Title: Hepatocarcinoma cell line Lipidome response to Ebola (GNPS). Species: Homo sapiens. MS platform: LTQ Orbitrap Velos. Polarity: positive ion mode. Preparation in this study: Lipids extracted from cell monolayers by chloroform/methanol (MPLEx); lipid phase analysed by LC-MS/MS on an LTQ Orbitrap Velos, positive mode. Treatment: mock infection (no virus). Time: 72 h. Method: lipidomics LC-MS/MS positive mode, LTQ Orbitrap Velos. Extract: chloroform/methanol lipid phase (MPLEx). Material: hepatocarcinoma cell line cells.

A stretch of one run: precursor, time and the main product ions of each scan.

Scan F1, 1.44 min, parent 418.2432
111.1476[75]  123.0279[76]  157.1679[78]  275.1466[102]  359.1935[135]  363.1466[103]  383.3116[150]  384.2638[130]  401.2773[1000]  402.2820[515]

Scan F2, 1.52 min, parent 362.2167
99.0363[165]  101.1403[129]  113.1035[139]  115.1195[108]  123.1104[105]  157.1487[143]  232.1765[83]  295.2383[83]  326.2733[74]  345.2175[1000]

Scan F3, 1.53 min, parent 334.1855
97.1040[203]  101.0280[421]  113.0833[278]  157.1077[238]  167.1983[211]  169.0924[210]  171.1045[260]  299.0284[210]  316.0746[676]  317.0984[1000]

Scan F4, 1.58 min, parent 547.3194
311.3191[275]  417.2372[720]  427.2765[264]  449.2080[179]  459.2450[260]  487.4240[182]  512.3638[289]  528.5499[156]  529.3441[1000]  530.3422[649]

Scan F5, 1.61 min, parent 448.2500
97.1025[129]  99.0994[221]  115.0584[179]  157.0343[135]  169.1627[268]  318.2182[381]  381.2931[139]  413.2227[303]  430.4184[350]  431.2438[1000]

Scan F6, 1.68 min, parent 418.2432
289.1509[87]  331.2534[101]  342.2498[115]  359.1994[137]  361.2854[88]  373.2676[97]  383.2573[131]  384.1884[124]  401.2191[1000]  402.2283[517]

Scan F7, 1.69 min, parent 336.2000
97.1157[129]  115.1369[111]  123.1580[144]  222.2567[259]  248.1049[114]  276.1826[176]  278.3490[106]  301.2164[99]  318.1594[1000]  319.1324[342]

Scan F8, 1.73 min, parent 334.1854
97.0534[268]  98.9737[140]  101.0400[349]  109.0119[157]  149.1353[200]  169.1305[156]  171.2095[189]  299.1133[178]  316.2119[722]  317.1916[1000]

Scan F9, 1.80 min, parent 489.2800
359.2164[218]  412.1761[132]  429.3109[196]  431.4044[176]  445.2228[127]  453.3681[143]  454.3565[184]  471.3711[1000]  472.2925[696]  480.8459[550]

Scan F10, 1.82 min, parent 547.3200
417.1954[586]  427.2943[179]  449.2002[167]  459.2697[184]  470.1508[171]  487.2885[321]  511.1798[172]  512.4294[333]  529.2574[1000]  530.3569[771]

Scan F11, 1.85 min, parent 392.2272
97.1273[144]  99.0487[278]  113.0584[304]  115.1161[168]  149.0339[145]  157.1008[284]  357.2298[323]  373.4520[183]  374.3394[731]  375.1967[1000]

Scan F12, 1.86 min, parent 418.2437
331.2086[75]  345.2960[89]  359.2180[222]  361.2813[131]  373.3534[128]  375.0498[231]  383.2502[180]  384.2289[168]  401.2853[1000]  402.2559[571]

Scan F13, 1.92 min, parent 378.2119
97.0461[417]  101.1255[389]  111.0582[282]  112.9896[406]  115.1480[454]  123.1085[316]  157.0089[324]  248.1465[332]  360.2151[933]  361.2251[1000]

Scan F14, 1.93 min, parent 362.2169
99.0749[278]  113.1393[144]  123.1577[101]  157.1366[170]  215.0950[58]  295.2662[53]  327.2099[110]  343.3102[69]  344.4132[266]  345.2286[1000]

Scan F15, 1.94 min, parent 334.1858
97.1135[261]  101.1334[366]  111.0731[140]  113.0379[229]  157.1243[186]  169.1323[209]  171.2153[181]  274.2505[160]  316.2478[391]  317.1652[1000]

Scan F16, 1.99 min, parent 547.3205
311.2664[209]  417.2805[454]  427.3388[157]  449.1428[158]  473.2814[154]  487.3567[178]  511.5168[156]  512.2748[245]  529.2949[1000]  530.3922[451]

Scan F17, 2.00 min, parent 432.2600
97.0844[48]  99.0574[51]  113.0606[57]  171.1736[49]  302.2528[70]  369.1727[43]  381.3198[54]  397.2964[102]  414.3738[109]  415.2545[1000]

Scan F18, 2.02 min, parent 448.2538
99.1328[207]  113.0569[148]  115.0746[235]  157.1479[150]  169.1049[308]  318.2665[431]  371.2838[199]  413.2288[381]  430.4022[426]  431.2294[1000]

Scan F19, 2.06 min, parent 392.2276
97.1283[171]  99.0942[239]  111.0908[134]  113.0302[239]  123.1326[120]  157.0205[202]  357.3300[340]  373.4180[220]  374.2760[684]  375.1908[1000]

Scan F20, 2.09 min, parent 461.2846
255.1575[111]  331.2377[128]  341.1753[98]  401.3387[101]  403.3448[119]  405.2724[139]  425.1846[88]  426.2081[109]  443.1775[1000]  444.2779[706]

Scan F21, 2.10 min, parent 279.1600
109.1266[65]  149.0473[181]  205.0742[588]  219.2430[106]  221.2169[137]  233.1682[156]  237.2043[70]  243.2972[179]  251.1326[61]  261.1504[1000]

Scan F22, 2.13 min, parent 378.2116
99.0432[735]  113.1021[491]  115.0351[768]  123.0768[817]  141.0569[634]  155.1364[253]  157.1747[700]  248.1651[424]  360.3092[1000]  361.3105[952]

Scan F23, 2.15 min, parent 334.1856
99.1217[219]  115.0512[260]  123.1666[134]  157.1242[185]  167.2135[288]  169.0984[193]  171.1215[239]  299.0047[186]  316.2072[658]  317.1487[1000]

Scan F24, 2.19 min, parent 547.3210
417.2597[347]  427.1779[197]  448.9998[170]  459.3571[125]  487.2896[159]  489.3630[136]  511.3296[124]  512.3334[312]  529.4517[1000]  530.3000[642]

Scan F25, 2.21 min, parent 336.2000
101.1332[67]  109.1270[70]  162.0704[69]  222.1857[96]  248.2017[94]  258.2650[97]  276.2314[130]  290.3298[103]  318.2281[1000]  319.2479[287]

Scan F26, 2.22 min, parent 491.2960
111.1258[145]  113.1171[163]  123.0883[233]  157.1762[140]  362.2109[513]  432.2052[183]  457.2541[343]  473.4695[229]  474.3792[704]  475.3138[1000]

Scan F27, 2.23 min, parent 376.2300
97.1104[131]  99.0342[374]  111.1419[68]  113.0325[136]  115.0375[81]  123.1348[97]  157.1420[371]  341.1863[423]  358.3656[257]  359.1865[1000]

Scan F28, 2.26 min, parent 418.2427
261.1793[69]  299.1912[110]  321.0047[94]  359.1548[112]  361.2443[108]  373.2472[146]  383.2535[203]  384.2151[135]  401.2964[1000]  402.2075[471]

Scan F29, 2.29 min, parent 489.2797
369.2154[103]  431.2477[116]  443.3179[106]  445.3530[103]  453.3859[106]  454.2614[233]  470.7160[136]  471.3581[1000]  472.2410[559]  480.8822[556]

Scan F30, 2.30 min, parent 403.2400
271.1646[63]  329.2403[111]  343.3401[76]  357.2340[74]  359.3217[85]  367.3282[104]  368.3034[90]  384.3524[81]  385.2862[900]  386.2371[1000]
